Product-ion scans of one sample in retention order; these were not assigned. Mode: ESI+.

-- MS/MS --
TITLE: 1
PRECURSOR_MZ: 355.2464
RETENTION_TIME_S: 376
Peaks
x=109.0982 I=4
x=119.0831 I=3
x=137.0946 I=6
x=139.1096 I=3
x=149.1289 I=2
x=155.1027 I=5
x=165.0920 I=20
x=183.0993 I=100
x=184.1036 I=22
x=201.1108 I=14
x=212.9966 I=2
x=243.1157 I=5
x=261.2137 I=3
x=295.1810 I=4
x=295.2196 I=4
x=296.2993 I=2
x=313.2265 I=2
x=321.2724 I=2

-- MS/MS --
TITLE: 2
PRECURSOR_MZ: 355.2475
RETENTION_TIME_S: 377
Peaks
x=95.0867 I=5
x=109.1009 I=11
x=119.0844 I=3
x=123.0783 I=5
x=137.0978 I=12
x=141.0875 I=3
x=155.1050 I=4
x=165.0900 I=18
x=183.0998 I=100
x=184.1022 I=11
x=201.1101 I=9
x=225.1093 I=3
x=267.1806 I=3
x=289.2157 I=4
x=313.2365 I=2
x=321.2688 I=3
x=339.2864 I=4
x=355.2526 I=6

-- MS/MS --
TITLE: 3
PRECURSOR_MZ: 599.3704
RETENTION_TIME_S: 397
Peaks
x=83.0521 I=6
x=131.0853 I=6
x=161.0963 I=7
x=175.0809 I=6
x=201.0902 I=6
x=227.1049 I=7
x=233.1347 I=6
x=237.1629 I=7
x=247.1479 I=10
x=265.1561 I=24
x=275.1423 I=13
x=283.1718 I=12
x=293.1526 I=48
x=295.1689 I=9
x=311.1621 I=100
x=393.2008 I=8
x=411.2179 I=11
x=511.2701 I=7

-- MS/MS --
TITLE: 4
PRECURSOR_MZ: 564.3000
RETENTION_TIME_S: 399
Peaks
x=119.0854 I=21
x=211.1114 I=2
x=267.1693 I=3
x=279.1224 I=3
x=295.1695 I=6
x=313.1820 I=3
x=335.1614 I=12
x=377.1787 I=2
x=378.1876 I=2
x=395.1828 I=100
x=395.2478 I=2
x=396.1853 I=21
x=397.1910 I=4
x=413.1849 I=2
x=503.2720 I=2
x=547.2674 I=9
x=548.2721 I=2
x=564.3018 I=80

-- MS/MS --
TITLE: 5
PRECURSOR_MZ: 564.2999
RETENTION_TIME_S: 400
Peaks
x=119.0865 I=10
x=133.0686 I=2
x=151.1107 I=3
x=209.1268 I=2
x=267.1737 I=5
x=279.1256 I=2
x=295.1686 I=5
x=313.1773 I=5
x=317.1552 I=3
x=335.1603 I=11
x=377.1708 I=4
x=395.1825 I=100
x=396.1846 I=25
x=397.2014 I=3
x=451.1941 I=4
x=503.2751 I=5
x=547.2772 I=3
x=564.3033 I=84

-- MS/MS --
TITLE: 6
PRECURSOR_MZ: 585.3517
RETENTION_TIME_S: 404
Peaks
x=97.0673 I=15
x=151.1087 I=29
x=173.0971 I=16
x=225.1207 I=15
x=249.1582 I=14
x=253.1110 I=13
x=267.1701 I=29
x=277.1535 I=33
x=293.1583 I=14
x=295.1676 I=92
x=296.1673 I=18
x=311.1689 I=45
x=313.1759 I=58
x=321.1680 I=33
x=338.1876 I=13
x=339.1733 I=100
x=395.2265 I=15
x=585.3575 I=26

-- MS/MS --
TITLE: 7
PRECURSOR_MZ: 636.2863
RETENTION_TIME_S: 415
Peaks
x=193.0992 I=7
x=249.1629 I=11
x=265.1588 I=12
x=293.1512 I=10
x=311.1640 I=5
x=375.1549 I=12
x=393.1681 I=5
x=435.1776 I=40
x=436.1821 I=7
x=447.2126 I=4
x=475.2095 I=18
x=476.2107 I=7
x=535.2297 I=100
x=535.3068 I=4
x=536.2328 I=35
x=537.2368 I=5
x=575.2574 I=15
x=636.2878 I=50

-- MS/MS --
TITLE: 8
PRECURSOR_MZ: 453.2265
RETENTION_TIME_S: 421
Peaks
x=147.1196 I=26
x=187.1444 I=9
x=219.1382 I=9
x=257.2303 I=9
x=259.2459 I=25
x=263.1727 I=51
x=264.1700 I=12
x=265.1731 I=10
x=281.1837 I=100
x=282.1799 I=11
x=287.1964 I=16
x=293.1498 I=24
x=294.1545 I=29
x=311.1594 I=9
x=323.2004 I=9
x=353.1742 I=53
x=437.3503 I=10
x=453.2331 I=16

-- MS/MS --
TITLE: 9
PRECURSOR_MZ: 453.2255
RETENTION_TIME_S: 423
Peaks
x=83.0528 I=24
x=87.0487 I=25
x=147.1200 I=28
x=149.0984 I=29
x=181.1242 I=37
x=234.1227 I=25
x=241.1641 I=30
x=257.2249 I=67
x=263.1737 I=100
x=273.1524 I=24
x=281.1802 I=37
x=287.2026 I=32
x=293.1524 I=37
x=297.1868 I=35
x=315.1958 I=33
x=354.1823 I=35
x=355.1783 I=33
x=419.3184 I=28

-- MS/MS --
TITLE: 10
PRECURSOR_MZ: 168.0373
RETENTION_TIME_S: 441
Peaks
x=71.9551 I=11
x=95.0857 I=10
x=99.0928 I=10
x=107.0855 I=10
x=107.9697 I=15
x=109.0631 I=11
x=119.9048 I=10
x=121.0306 I=13
x=124.0850 I=14
x=125.0903 I=30
x=128.0149 I=10
x=139.1247 I=8
x=142.1302 I=5
x=150.0630 I=11
x=150.0922 I=8
x=151.0121 I=100
x=151.0728 I=12
x=151.1107 I=21

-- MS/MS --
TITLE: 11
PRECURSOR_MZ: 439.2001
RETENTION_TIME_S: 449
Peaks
x=163.1472 I=1
x=239.0879 I=2
x=260.2449 I=1
x=295.1545 I=2
x=304.0599 I=3
x=305.0506 I=1
x=306.0667 I=2
x=399.1876 I=1
x=405.3463 I=1
x=416.1838 I=36
x=416.2385 I=2
x=417.1833 I=4
x=418.1836 I=12
x=419.1903 I=1
x=421.3314 I=1
x=421.3601 I=1
x=423.3484 I=1
x=439.2013 I=100

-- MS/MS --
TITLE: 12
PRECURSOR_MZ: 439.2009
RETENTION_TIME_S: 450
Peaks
x=123.1146 I=1
x=157.0803 I=1
x=159.1156 I=1
x=208.0987 I=1
x=210.1110 I=1
x=239.0916 I=1
x=261.2245 I=1
x=304.0588 I=5
x=305.0558 I=1
x=306.0607 I=2
x=313.1648 I=1
x=398.1700 I=2
x=416.1862 I=39
x=417.1929 I=5
x=418.1844 I=11
x=418.2397 I=1
x=419.1897 I=1
x=439.2010 I=100

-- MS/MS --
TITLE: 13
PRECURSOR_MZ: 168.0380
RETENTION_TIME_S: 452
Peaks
x=85.0444 I=8
x=89.0161 I=5
x=107.0874 I=5
x=107.9696 I=7
x=109.0027 I=13
x=109.0733 I=9
x=124.0870 I=7
x=125.0921 I=8
x=132.8546 I=6
x=139.1010 I=8
x=140.0592 I=3
x=149.0651 I=12
x=150.0969 I=6
x=151.0140 I=100
x=151.0983 I=30
x=168.0405 I=28

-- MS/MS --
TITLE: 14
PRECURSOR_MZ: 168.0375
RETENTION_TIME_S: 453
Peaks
x=79.0569 I=5
x=89.0574 I=6
x=100.0745 I=4
x=106.8838 I=4
x=109.0015 I=12
x=109.0719 I=11
x=123.0529 I=5
x=124.0848 I=5
x=125.0835 I=17
x=140.1180 I=5
x=149.0224 I=6
x=149.0612 I=8
x=150.0577 I=10
x=150.0664 I=18
x=150.0734 I=13
x=151.0113 I=100
x=152.0024 I=4
x=168.0399 I=31

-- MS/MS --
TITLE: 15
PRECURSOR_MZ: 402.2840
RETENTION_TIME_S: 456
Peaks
x=109.0648 I=9
x=141.0545 I=39
x=157.0490 I=36
x=159.0645 I=22
x=181.0481 I=100
x=182.0530 I=8
x=199.0584 I=35
x=200.0617 I=5
x=213.1112 I=46
x=215.1281 I=15
x=255.1193 I=56
x=256.1270 I=9
x=269.1674 I=6
x=271.1896 I=23
x=311.1830 I=75
x=312.1864 I=18
x=325.2365 I=16
x=327.2504 I=12

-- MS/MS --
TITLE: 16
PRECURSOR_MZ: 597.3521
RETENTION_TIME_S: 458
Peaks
x=105.0311 I=25
x=107.0515 I=30
x=145.0990 I=28
x=169.1021 I=31
x=171.1357 I=31
x=183.0777 I=24
x=267.1724 I=34
x=268.1759 I=30
x=295.1202 I=35
x=295.1656 I=100
x=296.1678 I=37
x=297.1786 I=55
x=311.1614 I=24
x=336.1831 I=29
x=337.1783 I=32
x=351.1820 I=29
x=399.2141 I=88
x=459.2383 I=32

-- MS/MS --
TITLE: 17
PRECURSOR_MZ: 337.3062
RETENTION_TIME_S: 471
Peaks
x=133.0861 I=3
x=137.0968 I=1
x=163.1077 I=3
x=204.9263 I=2
x=207.0796 I=2
x=224.1320 I=3
x=235.1026 I=2
x=248.1144 I=2
x=266.2149 I=2
x=277.1566 I=3
x=277.2076 I=2
x=278.1682 I=2
x=281.1900 I=2
x=296.1426 I=2
x=296.1630 I=3
x=321.2233 I=2
x=321.9632 I=2
x=337.3046 I=100

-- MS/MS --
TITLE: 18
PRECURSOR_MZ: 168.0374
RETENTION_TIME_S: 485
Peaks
x=82.0299 I=21
x=108.0856 I=7
x=109.0404 I=9
x=109.0778 I=8
x=123.0802 I=18
x=125.0102 I=9
x=125.0904 I=43
x=126.0782 I=16
x=127.8600 I=9
x=135.0151 I=7
x=139.1085 I=9
x=150.0194 I=9
x=150.0703 I=31
x=151.0125 I=100
x=151.0978 I=32
x=152.0691 I=8
x=153.0536 I=9
x=168.0360 I=59

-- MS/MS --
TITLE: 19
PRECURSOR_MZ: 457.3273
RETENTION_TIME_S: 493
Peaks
x=153.0525 I=9
x=189.1622 I=7
x=191.1805 I=5
x=205.1653 I=6
x=217.1609 I=7
x=227.1290 I=6
x=233.1507 I=5
x=233.1871 I=4
x=236.1763 I=4
x=259.2374 I=6
x=259.2468 I=10
x=259.2574 I=6
x=260.2412 I=11
x=421.3508 I=17
x=438.3330 I=5
x=439.3549 I=100
x=440.3600 I=27
x=455.3468 I=10

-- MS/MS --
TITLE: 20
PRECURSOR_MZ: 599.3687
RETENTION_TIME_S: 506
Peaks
x=118.0936 I=29
x=119.0855 I=19
x=184.0806 I=20
x=201.1112 I=19
x=225.1310 I=20
x=230.1145 I=27
x=249.1688 I=19
x=277.1560 I=21
x=295.2115 I=19
x=311.1584 I=23
x=313.1790 I=100
x=335.1687 I=33
x=353.1757 I=41
x=356.2049 I=24
x=357.1955 I=20
x=435.2149 I=28
x=537.2491 I=23
x=538.2541 I=22

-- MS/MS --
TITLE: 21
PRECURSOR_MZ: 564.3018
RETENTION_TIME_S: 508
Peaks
x=191.1018 I=1
x=201.0515 I=3
x=307.1649 I=5
x=313.1767 I=3
x=314.1777 I=1
x=315.1849 I=1
x=317.1467 I=1
x=335.1610 I=53
x=336.1635 I=12
x=337.1715 I=3
x=353.1682 I=2
x=377.1703 I=1
x=395.1823 I=100
x=396.1852 I=26
x=397.1875 I=5
x=503.2768 I=18
x=504.2828 I=7
x=564.3018 I=57

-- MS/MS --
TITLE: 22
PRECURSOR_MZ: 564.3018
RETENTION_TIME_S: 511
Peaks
x=191.1048 I=1
x=201.0511 I=3
x=307.1657 I=4
x=313.1763 I=3
x=314.1841 I=1
x=315.1819 I=1
x=317.1475 I=1
x=335.1610 I=54
x=336.1635 I=11
x=337.1660 I=1
x=353.1700 I=2
x=395.1820 I=100
x=396.1859 I=27
x=396.2333 I=1
x=397.1849 I=4
x=503.2762 I=14
x=504.2773 I=5
x=564.3015 I=60

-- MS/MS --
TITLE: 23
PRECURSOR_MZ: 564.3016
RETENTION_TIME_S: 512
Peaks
x=191.1028 I=1
x=201.0492 I=3
x=307.1635 I=6
x=313.1794 I=3
x=314.1785 I=1
x=315.1843 I=1
x=335.1599 I=49
x=336.1637 I=13
x=337.1639 I=1
x=353.1686 I=2
x=377.1651 I=1
x=395.1822 I=100
x=396.1848 I=27
x=397.1837 I=3
x=503.2750 I=17
x=504.2815 I=5
x=564.3000 I=59

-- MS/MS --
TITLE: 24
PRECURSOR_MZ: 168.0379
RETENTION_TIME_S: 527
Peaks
x=89.9035 I=6
x=107.0504 I=8
x=108.9840 I=8
x=109.1044 I=8
x=124.0879 I=19
x=125.0943 I=13
x=127.0831 I=6
x=146.0286 I=4
x=150.1066 I=5
x=151.0099 I=97
x=151.0653 I=7
x=151.1022 I=14
x=152.0711 I=6
x=168.0390 I=100

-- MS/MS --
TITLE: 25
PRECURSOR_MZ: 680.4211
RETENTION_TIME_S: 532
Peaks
x=311.1664 I=2
x=312.1688 I=3
x=313.1668 I=1
x=333.1407 I=1
x=393.1645 I=3
x=455.1827 I=4
x=515.2038 I=5
x=516.2087 I=2
x=680.4222 I=100

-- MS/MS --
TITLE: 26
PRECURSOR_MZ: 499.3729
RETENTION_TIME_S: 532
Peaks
x=234.1098 I=18
x=235.1155 I=3
x=236.1279 I=15
x=252.1203 I=3
x=254.1376 I=72
x=255.1403 I=12
x=264.1981 I=3
x=308.1859 I=15
x=309.1878 I=4
x=310.2004 I=100
x=311.2026 I=21
x=313.1620 I=7
x=350.1957 I=3
x=406.2587 I=3
x=420.3126 I=3
x=422.3253 I=14
x=423.3248 I=5
x=499.3680 I=6

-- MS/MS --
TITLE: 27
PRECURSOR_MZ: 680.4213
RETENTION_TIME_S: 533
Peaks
x=268.1228 I=2
x=294.1542 I=1
x=295.1595 I=1
x=311.1654 I=2
x=312.1656 I=2
x=325.2006 I=1
x=333.1491 I=1
x=393.1649 I=6
x=394.1724 I=1
x=455.1812 I=4
x=456.1833 I=1
x=492.2633 I=1
x=515.2010 I=7
x=516.2053 I=2
x=680.4216 I=100

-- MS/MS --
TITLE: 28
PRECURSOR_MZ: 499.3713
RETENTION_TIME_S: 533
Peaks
x=234.1118 I=15
x=235.1130 I=3
x=236.1254 I=13
x=252.1208 I=4
x=253.1389 I=3
x=254.1377 I=80
x=255.1407 I=15
x=264.1942 I=3
x=308.1838 I=15
x=309.1906 I=5
x=310.1995 I=100
x=311.2038 I=26
x=312.2088 I=4
x=313.1652 I=6
x=350.2011 I=4
x=422.3255 I=14
x=423.3300 I=4
x=499.3742 I=6

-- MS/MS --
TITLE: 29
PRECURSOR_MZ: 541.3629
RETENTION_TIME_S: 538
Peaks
x=151.1107 I=18
x=179.0686 I=7
x=197.0790 I=12
x=225.0735 I=53
x=225.1231 I=15
x=251.1435 I=14
x=270.2753 I=15
x=271.2813 I=7
x=295.1686 I=29
x=296.1696 I=13
x=297.1815 I=7
x=312.1826 I=12
x=313.1773 I=100
x=314.1815 I=19
x=479.3594 I=14
x=480.3565 I=8
x=526.3818 I=12
x=541.3557 I=8

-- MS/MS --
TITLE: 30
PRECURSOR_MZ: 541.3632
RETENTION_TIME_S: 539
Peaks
x=89.0621 I=25
x=151.1159 I=28
x=177.1230 I=22
x=225.0702 I=30
x=251.1432 I=28
x=263.1900 I=19
x=267.1756 I=22
x=270.2839 I=41
x=271.2805 I=29
x=295.1639 I=32
x=309.1931 I=25
x=312.1804 I=50
x=313.1810 I=100
x=315.1939 I=19
x=479.3549 I=64
x=480.3443 I=42
x=481.3622 I=42
x=539.3416 I=29

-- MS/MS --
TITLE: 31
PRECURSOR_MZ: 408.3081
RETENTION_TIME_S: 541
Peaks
x=81.0203 I=12
x=94.0283 I=10
x=150.0883 I=7
x=164.1049 I=9
x=178.1186 I=8
x=191.1779 I=6
x=192.1362 I=7
x=206.1501 I=14
x=208.0955 I=7
x=220.1664 I=6
x=221.1739 I=41
x=222.1781 I=9
x=236.1612 I=30
x=250.1769 I=100
x=251.1799 I=12
x=266.1711 I=30
x=362.3016 I=9
x=406.2876 I=9

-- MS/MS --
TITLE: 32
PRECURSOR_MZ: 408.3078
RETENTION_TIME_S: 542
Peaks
x=81.0196 I=14
x=94.0275 I=10
x=136.0729 I=8
x=150.0886 I=7
x=164.1040 I=6
x=178.1201 I=11
x=206.1488 I=12
x=208.0961 I=7
x=221.1728 I=43
x=222.1788 I=13
x=236.1608 I=33
x=237.1645 I=6
x=248.1601 I=9
x=250.1760 I=100
x=251.1795 I=13
x=266.1703 I=40
x=362.3010 I=11
x=406.2920 I=8

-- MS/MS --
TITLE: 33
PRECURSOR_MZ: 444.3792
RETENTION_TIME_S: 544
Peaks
x=81.0729 I=2
x=83.0871 I=2
x=107.0841 I=3
x=109.0998 I=4
x=111.1181 I=4
x=121.1005 I=2
x=123.1160 I=4
x=133.0985 I=2
x=147.1161 I=3
x=163.1453 I=5
x=185.0441 I=3
x=209.1497 I=3
x=219.1732 I=4
x=220.1769 I=6
x=427.3500 I=3
x=441.3859 I=3
x=442.3755 I=100
x=442.4231 I=17

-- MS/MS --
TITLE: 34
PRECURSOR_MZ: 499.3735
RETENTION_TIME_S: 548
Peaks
x=236.1262 I=38
x=237.1288 I=3
x=252.1203 I=7
x=254.1365 I=53
x=255.1412 I=8
x=292.1909 I=4
x=308.1803 I=6
x=310.1989 I=100
x=311.2010 I=23
x=366.2603 I=13
x=367.2667 I=3
x=420.3124 I=2
x=422.3247 I=23
x=423.3252 I=5
x=440.3317 I=2
x=482.3445 I=8
x=483.3503 I=2
x=499.3691 I=10

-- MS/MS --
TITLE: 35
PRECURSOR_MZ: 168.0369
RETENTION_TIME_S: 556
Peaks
x=81.0738 I=7
x=89.8828 I=7
x=95.0914 I=7
x=106.0347 I=5
x=106.0757 I=7
x=109.0036 I=13
x=110.0595 I=7
x=121.0982 I=12
x=125.0765 I=8
x=127.0629 I=8
x=127.0920 I=11
x=132.8820 I=7
x=133.0883 I=9
x=150.0645 I=25
x=150.1333 I=8
x=151.0108 I=100
x=151.0686 I=13
x=151.0965 I=37

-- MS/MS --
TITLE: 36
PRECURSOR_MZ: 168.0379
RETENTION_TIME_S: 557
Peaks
x=94.8570 I=7
x=95.0468 I=7
x=108.9985 I=6
x=109.0837 I=15
x=111.0816 I=9
x=123.0815 I=8
x=123.1146 I=9
x=125.0908 I=11
x=126.0631 I=11
x=126.1012 I=6
x=138.0340 I=6
x=150.0627 I=6
x=151.0118 I=100
x=151.0960 I=20
x=152.0220 I=8
x=152.8786 I=7
x=153.1097 I=7
x=168.0390 I=53

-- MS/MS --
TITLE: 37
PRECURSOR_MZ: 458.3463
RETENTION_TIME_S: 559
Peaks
x=109.0647 I=3
x=113.1314 I=3
x=137.0563 I=2
x=153.0551 I=2
x=181.0482 I=54
x=182.0514 I=6
x=199.0593 I=100
x=200.0622 I=11
x=201.0673 I=2
x=311.1824 I=18
x=312.1906 I=3
x=329.1943 I=3
x=441.3212 I=11
x=441.3662 I=2
x=442.3218 I=3

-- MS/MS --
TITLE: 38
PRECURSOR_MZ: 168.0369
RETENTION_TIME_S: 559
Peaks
x=107.0853 I=11
x=109.0071 I=28
x=109.0691 I=19
x=110.0741 I=18
x=124.0892 I=16
x=125.0854 I=12
x=125.1010 I=11
x=125.1254 I=10
x=126.0858 I=14
x=127.0517 I=8
x=141.0844 I=11
x=149.8072 I=11
x=150.0631 I=24
x=150.9700 I=13
x=151.0110 I=100
x=151.0432 I=12
x=151.0945 I=26
x=152.1004 I=11

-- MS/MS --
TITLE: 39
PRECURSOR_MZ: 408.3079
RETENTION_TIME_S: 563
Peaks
x=81.0200 I=18
x=94.0271 I=11
x=150.0876 I=11
x=164.1047 I=13
x=178.1206 I=13
x=191.1780 I=18
x=192.1359 I=7
x=206.1493 I=13
x=217.1932 I=7
x=220.1653 I=11
x=221.1720 I=44
x=222.1783 I=9
x=236.1614 I=45
x=250.1758 I=100
x=251.1759 I=13
x=266.1718 I=21
x=267.1749 I=8
x=362.2996 I=9

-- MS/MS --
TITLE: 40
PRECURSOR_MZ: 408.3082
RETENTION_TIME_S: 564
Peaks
x=81.0209 I=19
x=94.0262 I=15
x=150.0887 I=12
x=164.1046 I=15
x=178.1165 I=9
x=191.1806 I=8
x=192.1354 I=8
x=206.1505 I=13
x=220.1662 I=11
x=221.1737 I=48
x=222.1780 I=7
x=236.1600 I=41
x=237.1635 I=8
x=240.1235 I=8
x=250.1768 I=100
x=251.1817 I=17
x=266.1716 I=30
x=362.2986 I=9

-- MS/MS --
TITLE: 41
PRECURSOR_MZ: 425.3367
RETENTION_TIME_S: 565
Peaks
x=121.1050 I=2
x=149.0946 I=2
x=166.1212 I=2
x=167.1061 I=5
x=176.1077 I=6
x=194.1178 I=13
x=195.1195 I=2
x=212.1288 I=5
x=222.1109 I=100
x=223.1147 I=15
x=240.1221 I=63
x=241.1255 I=11
x=278.1737 I=73
x=279.1762 I=13
x=296.1853 I=17
x=297.1896 I=4
x=408.3121 I=11
x=409.3175 I=3

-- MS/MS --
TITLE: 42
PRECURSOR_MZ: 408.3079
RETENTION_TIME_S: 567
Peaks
x=81.0204 I=16
x=94.0271 I=14
x=150.0898 I=10
x=164.1042 I=12
x=178.1187 I=7
x=191.1785 I=9
x=192.1350 I=9
x=194.1143 I=8
x=206.1512 I=11
x=220.1645 I=8
x=221.1746 I=43
x=222.1121 I=21
x=236.1597 I=38
x=240.1235 I=15
x=250.1760 I=100
x=251.1819 I=12
x=266.1714 I=30
x=278.1751 I=10

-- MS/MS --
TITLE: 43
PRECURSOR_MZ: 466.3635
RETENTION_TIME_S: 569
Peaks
x=132.0928 I=9
x=145.0982 I=14
x=179.0878 I=8
x=221.1746 I=16
x=222.1542 I=8
x=225.0770 I=14
x=239.1436 I=9
x=250.1751 I=20
x=266.1877 I=12
x=278.1709 I=28
x=281.1835 I=13
x=301.2232 I=8
x=306.2902 I=22
x=328.2295 I=13
x=371.8930 I=9
x=408.3042 I=23
x=449.3964 I=20
x=464.3077 I=100

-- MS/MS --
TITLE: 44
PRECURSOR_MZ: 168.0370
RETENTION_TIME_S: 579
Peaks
x=83.0310 I=6
x=109.0033 I=7
x=109.0588 I=7
x=124.0827 I=6
x=125.0766 I=5
x=125.0944 I=5
x=125.1122 I=4
x=126.0645 I=10
x=126.0969 I=4
x=128.0351 I=5
x=135.0541 I=5
x=149.1099 I=6
x=150.8431 I=6
x=151.0099 I=100
x=151.0922 I=19
x=152.1030 I=5
x=168.0361 I=29

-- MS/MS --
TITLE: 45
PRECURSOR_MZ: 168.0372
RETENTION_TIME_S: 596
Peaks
x=84.9619 I=10
x=108.0874 I=6
x=109.0007 I=8
x=109.0422 I=9
x=109.0778 I=14
x=109.0982 I=8
x=121.1158 I=6
x=123.0816 I=6
x=123.1036 I=7
x=125.0823 I=18
x=127.0844 I=12
x=129.9245 I=8
x=133.0815 I=6
x=149.9581 I=8
x=150.9212 I=7
x=151.0110 I=100
x=151.0506 I=7
x=151.0973 I=10

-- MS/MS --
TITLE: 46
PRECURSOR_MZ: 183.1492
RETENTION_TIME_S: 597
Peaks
x=69.9559 I=8
x=72.0858 I=100
x=73.0834 I=12
x=98.8712 I=5
x=112.0895 I=7
x=115.8518 I=8
x=123.0551 I=5
x=123.0816 I=8
x=125.0766 I=6
x=137.0922 I=7
x=156.1363 I=73
x=157.1414 I=24
x=159.9744 I=11
x=160.9708 I=6
x=165.0288 I=6
x=165.1003 I=4
x=165.1463 I=4
x=183.1462 I=53

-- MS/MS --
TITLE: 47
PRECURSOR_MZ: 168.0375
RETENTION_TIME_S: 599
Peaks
x=73.0483 I=5
x=84.9619 I=4
x=109.0041 I=9
x=109.0671 I=4
x=115.8882 I=4
x=121.1070 I=4
x=125.0910 I=18
x=126.0669 I=17
x=133.0838 I=4
x=151.0094 I=100
x=151.0702 I=5
x=151.0928 I=16
x=151.1190 I=6
x=151.1703 I=6
x=152.0147 I=5
x=152.0833 I=5
x=162.0090 I=5
x=168.0364 I=21

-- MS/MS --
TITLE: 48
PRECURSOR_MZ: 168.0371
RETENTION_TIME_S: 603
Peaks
x=71.0022 I=6
x=83.0890 I=6
x=84.9602 I=6
x=96.0436 I=6
x=109.0064 I=7
x=109.0609 I=4
x=110.0575 I=4
x=123.0508 I=7
x=123.1147 I=6
x=124.0871 I=6
x=125.0855 I=4
x=150.0653 I=4
x=151.0101 I=100
x=151.0605 I=4
x=151.0942 I=24
x=151.1533 I=5
x=152.0721 I=6
x=168.0372 I=29

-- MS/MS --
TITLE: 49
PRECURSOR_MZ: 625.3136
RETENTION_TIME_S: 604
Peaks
x=161.0947 I=1
x=168.0381 I=4
x=267.1739 I=1
x=288.1222 I=1
x=306.1322 I=4
x=307.1662 I=1
x=308.1501 I=5
x=335.1619 I=29
x=336.1665 I=5
x=348.1415 I=3
x=391.2567 I=1
x=421.2550 I=3
x=439.1914 I=2
x=457.1983 I=100
x=458.2014 I=29
x=459.2061 I=4
x=503.2873 I=1
x=625.3131 I=46

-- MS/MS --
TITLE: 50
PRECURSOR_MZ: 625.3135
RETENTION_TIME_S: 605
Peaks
x=168.0377 I=2
x=295.1689 I=2
x=306.1355 I=2
x=306.1703 I=2
x=307.1714 I=1
x=308.1487 I=8
x=335.1589 I=25
x=336.1651 I=6
x=348.1411 I=1
x=421.2572 I=2
x=439.1834 I=3
x=457.1981 I=100
x=458.2026 I=28
x=459.2026 I=6
x=503.2762 I=3
x=504.2772 I=1
x=623.4583 I=1
x=625.3145 I=48

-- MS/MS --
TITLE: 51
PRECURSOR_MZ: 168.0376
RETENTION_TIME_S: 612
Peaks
x=83.0545 I=8
x=89.0799 I=6
x=90.9867 I=7
x=96.0806 I=3
x=109.0037 I=11
x=122.0692 I=7
x=123.0816 I=5
x=124.0892 I=5
x=125.0899 I=20
x=126.0522 I=7
x=126.0772 I=16
x=151.0096 I=100
x=151.0433 I=6
x=151.0726 I=7
x=151.0982 I=20
x=152.0127 I=11
x=152.1005 I=7
x=168.0368 I=47

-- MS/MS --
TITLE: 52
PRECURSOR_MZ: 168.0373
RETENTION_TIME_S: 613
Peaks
x=80.8932 I=9
x=82.0234 I=7
x=83.0310 I=8
x=84.0647 I=9
x=95.0721 I=12
x=107.9655 I=7
x=107.9882 I=7
x=109.0031 I=27
x=111.0523 I=6
x=124.0833 I=22
x=125.0809 I=15
x=126.0875 I=14
x=127.0450 I=6
x=133.0999 I=6
x=150.0896 I=7
x=151.0126 I=100
x=151.1104 I=12
x=168.0388 I=76

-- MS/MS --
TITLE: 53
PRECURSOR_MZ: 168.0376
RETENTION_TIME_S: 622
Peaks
x=83.0256 I=11
x=84.9639 I=11
x=97.0848 I=11
x=107.9594 I=8
x=109.0018 I=17
x=109.0423 I=9
x=109.0984 I=7
x=124.0805 I=7
x=125.0897 I=30
x=127.0496 I=9
x=127.0855 I=10
x=150.0665 I=19
x=151.0084 I=100
x=151.0951 I=25
x=152.0126 I=30
x=168.0382 I=30

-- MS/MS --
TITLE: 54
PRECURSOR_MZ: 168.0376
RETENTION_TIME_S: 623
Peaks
x=84.0484 I=12
x=84.9602 I=6
x=89.0619 I=13
x=91.0570 I=10
x=104.0303 I=8
x=107.0875 I=11
x=109.0028 I=16
x=123.0795 I=10
x=125.0900 I=8
x=126.0672 I=10
x=146.1200 I=7
x=150.0678 I=7
x=151.0097 I=100
x=151.8972 I=3
x=152.0688 I=10
x=168.0344 I=72

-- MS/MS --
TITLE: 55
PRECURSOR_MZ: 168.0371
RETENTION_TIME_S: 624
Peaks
x=85.0665 I=5
x=85.9506 I=6
x=109.0018 I=19
x=109.0414 I=9
x=109.0651 I=4
x=111.0524 I=4
x=121.0984 I=4
x=123.0552 I=4
x=123.0883 I=4
x=124.0849 I=5
x=125.0856 I=4
x=126.0902 I=5
x=127.0855 I=5
x=131.0873 I=5
x=150.0654 I=4
x=151.0094 I=100
x=151.0961 I=8
x=168.0376 I=14

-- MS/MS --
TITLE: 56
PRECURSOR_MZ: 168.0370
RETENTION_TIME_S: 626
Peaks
x=89.0556 I=8
x=90.0827 I=5
x=98.0744 I=9
x=107.0669 I=9
x=108.9990 I=34
x=109.0658 I=52
x=123.1170 I=8
x=125.0908 I=30
x=126.0739 I=10
x=126.0902 I=18
x=127.0720 I=7
x=150.0532 I=9
x=151.0100 I=100
x=151.0410 I=12
x=151.0703 I=9
x=151.0947 I=9
x=152.0099 I=8
x=168.0341 I=69

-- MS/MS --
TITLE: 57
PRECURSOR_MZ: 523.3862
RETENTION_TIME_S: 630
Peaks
x=83.0234 I=17
x=89.0623 I=4
x=133.0861 I=3
x=177.1083 I=2
x=283.1746 I=3
x=463.3538 I=100
x=464.3563 I=33
x=465.3548 I=4
x=481.3648 I=35
x=482.3692 I=7
x=483.3715 I=2
x=504.3812 I=2
x=507.4235 I=7
x=508.4327 I=2
x=521.3085 I=1
x=523.3824 I=3

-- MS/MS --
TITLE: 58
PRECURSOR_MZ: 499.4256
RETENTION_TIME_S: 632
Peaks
x=96.0903 I=26
x=121.1037 I=42
x=168.0367 I=41
x=259.2404 I=55
x=260.2457 I=100
x=261.2496 I=31
x=297.2552 I=45
x=310.1972 I=38
x=332.1652 I=26
x=332.2632 I=97
x=421.3357 I=32
x=423.3610 I=36
x=441.3631 I=60
x=480.3014 I=30
x=481.3423 I=30
x=482.3476 I=47
x=497.3452 I=36
x=497.3886 I=31

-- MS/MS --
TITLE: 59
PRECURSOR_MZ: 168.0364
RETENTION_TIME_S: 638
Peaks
x=69.9293 I=7
x=82.0268 I=14
x=82.9476 I=8
x=88.9768 I=6
x=89.0612 I=12
x=95.0468 I=7
x=108.9998 I=8
x=110.0700 I=7
x=123.0529 I=6
x=124.0858 I=10
x=125.0801 I=24
x=134.0533 I=6
x=150.0688 I=10
x=151.0127 I=100
x=151.0628 I=6
x=151.0970 I=8
x=163.0887 I=6
x=168.0365 I=60

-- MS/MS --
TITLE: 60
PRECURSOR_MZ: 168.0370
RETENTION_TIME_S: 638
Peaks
x=82.0287 I=13
x=89.0630 I=16
x=95.0603 I=8
x=105.0402 I=8
x=106.0777 I=10
x=109.0006 I=7
x=109.0462 I=7
x=123.0793 I=6
x=125.0920 I=7
x=128.0282 I=10
x=150.0544 I=18
x=150.0626 I=30
x=150.0685 I=18
x=151.0107 I=100
x=151.0940 I=33
x=152.0538 I=6
x=152.1078 I=6
x=168.0393 I=54

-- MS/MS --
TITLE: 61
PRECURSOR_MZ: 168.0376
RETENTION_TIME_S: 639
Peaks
x=82.0502 I=9
x=95.0564 I=8
x=95.0894 I=7
x=108.9984 I=8
x=109.0648 I=5
x=110.0668 I=14
x=111.0794 I=3
x=124.0891 I=9
x=125.0887 I=15
x=126.0675 I=18
x=149.0416 I=6
x=150.0602 I=8
x=150.9478 I=11
x=151.0100 I=100
x=151.0999 I=13
x=152.0145 I=7
x=152.0660 I=9
x=168.0369 I=77

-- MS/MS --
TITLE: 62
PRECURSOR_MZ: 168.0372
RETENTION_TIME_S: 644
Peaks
x=86.9058 I=9
x=89.0629 I=33
x=109.0097 I=18
x=109.0668 I=17
x=124.0858 I=18
x=125.0919 I=51
x=126.1011 I=9
x=131.0848 I=8
x=138.0993 I=7
x=140.1156 I=9
x=150.0611 I=12
x=150.0870 I=9
x=151.0089 I=100
x=151.0578 I=6
x=151.0889 I=22
x=152.0094 I=24
x=152.1053 I=9
x=168.0375 I=94

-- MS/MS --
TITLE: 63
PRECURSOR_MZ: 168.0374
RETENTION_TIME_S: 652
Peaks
x=82.0276 I=9
x=83.0908 I=7
x=89.0631 I=6
x=94.9055 I=6
x=108.0606 I=6
x=121.0765 I=6
x=124.0893 I=11
x=125.1044 I=8
x=126.0645 I=16
x=127.0761 I=9
x=128.0846 I=6
x=135.0957 I=7
x=142.1230 I=6
x=149.0735 I=6
x=151.0115 I=100
x=151.0589 I=13
x=151.1216 I=6
x=168.0377 I=28

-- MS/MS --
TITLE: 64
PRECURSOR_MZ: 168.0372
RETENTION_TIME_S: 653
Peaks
x=84.0538 I=6
x=89.0632 I=25
x=103.1260 I=5
x=107.0834 I=7
x=109.0007 I=12
x=109.0485 I=5
x=110.0909 I=8
x=112.9689 I=8
x=122.0781 I=5
x=123.0795 I=8
x=125.0889 I=30
x=126.0713 I=11
x=127.0996 I=9
x=151.0091 I=100
x=151.0703 I=6
x=151.0945 I=20
x=155.9689 I=5
x=168.0390 I=50

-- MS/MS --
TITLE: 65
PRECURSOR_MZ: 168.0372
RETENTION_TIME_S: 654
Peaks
x=72.1051 I=5
x=85.0371 I=6
x=103.0473 I=5
x=107.0525 I=6
x=109.0484 I=4
x=109.0796 I=6
x=110.0596 I=5
x=121.1027 I=7
x=125.0834 I=13
x=127.0518 I=6
x=140.9098 I=6
x=150.0683 I=9
x=151.0119 I=100
x=151.0396 I=9
x=151.0918 I=14
x=151.1106 I=9
x=152.0099 I=15
x=168.0338 I=28

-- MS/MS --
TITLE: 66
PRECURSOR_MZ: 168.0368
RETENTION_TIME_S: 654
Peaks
x=81.0058 I=7
x=82.0314 I=25
x=93.9590 I=8
x=109.0017 I=17
x=109.0588 I=11
x=110.0700 I=9
x=124.0671 I=7
x=124.0893 I=11
x=125.0855 I=9
x=126.0522 I=8
x=126.0736 I=18
x=140.0828 I=7
x=149.0977 I=8
x=150.0690 I=12
x=151.0085 I=100
x=151.0942 I=24
x=151.1313 I=7
x=168.0395 I=68

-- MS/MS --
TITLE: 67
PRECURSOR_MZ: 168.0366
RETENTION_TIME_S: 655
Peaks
x=108.9986 I=9
x=109.0152 I=8
x=109.0650 I=7
x=113.0596 I=8
x=122.1000 I=7
x=123.0551 I=10
x=123.1124 I=8
x=124.0848 I=6
x=125.0877 I=15
x=126.0611 I=6
x=126.0779 I=14
x=140.1180 I=6
x=148.8768 I=7
x=150.0678 I=16
x=150.1057 I=13
x=151.0121 I=100
x=152.0818 I=16
x=168.0366 I=68

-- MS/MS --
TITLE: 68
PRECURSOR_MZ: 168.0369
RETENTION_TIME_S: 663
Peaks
x=86.0851 I=6
x=108.0812 I=6
x=109.0007 I=10
x=109.0684 I=14
x=110.0742 I=6
x=120.9802 I=7
x=122.0868 I=7
x=123.0822 I=7
x=124.0871 I=13
x=125.0810 I=7
x=126.0767 I=7
x=150.0751 I=12
x=151.0117 I=100
x=151.0653 I=8
x=151.0983 I=24
x=159.9385 I=3
x=168.0331 I=57

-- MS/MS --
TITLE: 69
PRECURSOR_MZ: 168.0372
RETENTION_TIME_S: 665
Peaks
x=109.0007 I=5
x=109.0679 I=10
x=110.0033 I=5
x=111.0461 I=7
x=123.0772 I=6
x=123.1081 I=6
x=124.0273 I=7
x=125.0907 I=20
x=126.0321 I=6
x=126.0812 I=6
x=127.0809 I=6
x=127.8305 I=6
x=150.0677 I=4
x=150.0910 I=8
x=151.0092 I=100
x=151.0672 I=11
x=151.0921 I=7
x=168.0394 I=32

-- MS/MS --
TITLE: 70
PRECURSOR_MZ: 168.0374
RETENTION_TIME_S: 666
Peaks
x=81.0578 I=8
x=89.0594 I=8
x=97.0397 I=6
x=105.0363 I=13
x=109.0013 I=31
x=109.0734 I=10
x=110.0596 I=7
x=124.0849 I=8
x=125.0945 I=9
x=149.0662 I=7
x=150.8261 I=4
x=151.0086 I=100
x=151.0996 I=6
x=168.0353 I=21

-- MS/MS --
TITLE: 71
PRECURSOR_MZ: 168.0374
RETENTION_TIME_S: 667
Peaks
x=81.0701 I=5
x=82.0269 I=8
x=84.0482 I=7
x=109.0005 I=6
x=109.0690 I=8
x=111.0710 I=6
x=111.9716 I=6
x=123.1123 I=7
x=125.0876 I=9
x=142.0635 I=4
x=142.0824 I=6
x=150.0650 I=11
x=151.0098 I=100
x=151.0676 I=7
x=151.0958 I=10
x=168.0381 I=80

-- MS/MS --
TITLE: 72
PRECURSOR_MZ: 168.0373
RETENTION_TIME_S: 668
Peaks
x=82.0269 I=5
x=89.0630 I=7
x=109.0603 I=8
x=110.0699 I=7
x=120.0570 I=6
x=125.0817 I=20
x=126.0655 I=8
x=126.0890 I=9
x=126.8434 I=6
x=127.0875 I=6
x=149.9994 I=6
x=150.0676 I=5
x=150.0944 I=6
x=151.0100 I=100
x=151.0864 I=19
x=151.0931 I=31
x=151.1008 I=20
x=168.0370 I=54

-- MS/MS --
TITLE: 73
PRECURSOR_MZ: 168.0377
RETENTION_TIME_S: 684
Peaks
x=82.0251 I=10
x=89.0637 I=15
x=108.0790 I=8
x=109.0026 I=7
x=109.0705 I=24
x=113.8854 I=8
x=124.0860 I=20
x=125.0834 I=43
x=125.0987 I=23
x=126.0766 I=9
x=133.0883 I=8
x=142.1204 I=10
x=149.0563 I=8
x=149.1000 I=10
x=150.0992 I=8
x=151.0097 I=100
x=151.0908 I=52
x=168.0381 I=63

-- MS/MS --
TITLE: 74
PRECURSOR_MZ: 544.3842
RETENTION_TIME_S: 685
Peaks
x=179.0684 I=8
x=183.0643 I=39
x=185.0799 I=55
x=207.0638 I=27
x=225.0745 I=100
x=226.0786 I=10
x=245.0994 I=18
x=281.1373 I=95
x=282.1396 I=12
x=299.1470 I=17
x=355.2097 I=42
x=356.2151 I=10
x=357.2253 I=8
x=411.2719 I=19
x=467.3346 I=49
x=468.3369 I=16
x=482.3838 I=23
x=483.3846 I=10

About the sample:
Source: Euphorbia segetalis
MS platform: Maxis II q-TOF
Study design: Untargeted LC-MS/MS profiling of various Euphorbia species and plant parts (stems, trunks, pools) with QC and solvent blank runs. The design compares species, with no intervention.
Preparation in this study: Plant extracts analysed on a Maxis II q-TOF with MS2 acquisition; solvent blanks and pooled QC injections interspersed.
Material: stem
Data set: Various plant parts
Tags: Euphorbia, LC-MS
Accession: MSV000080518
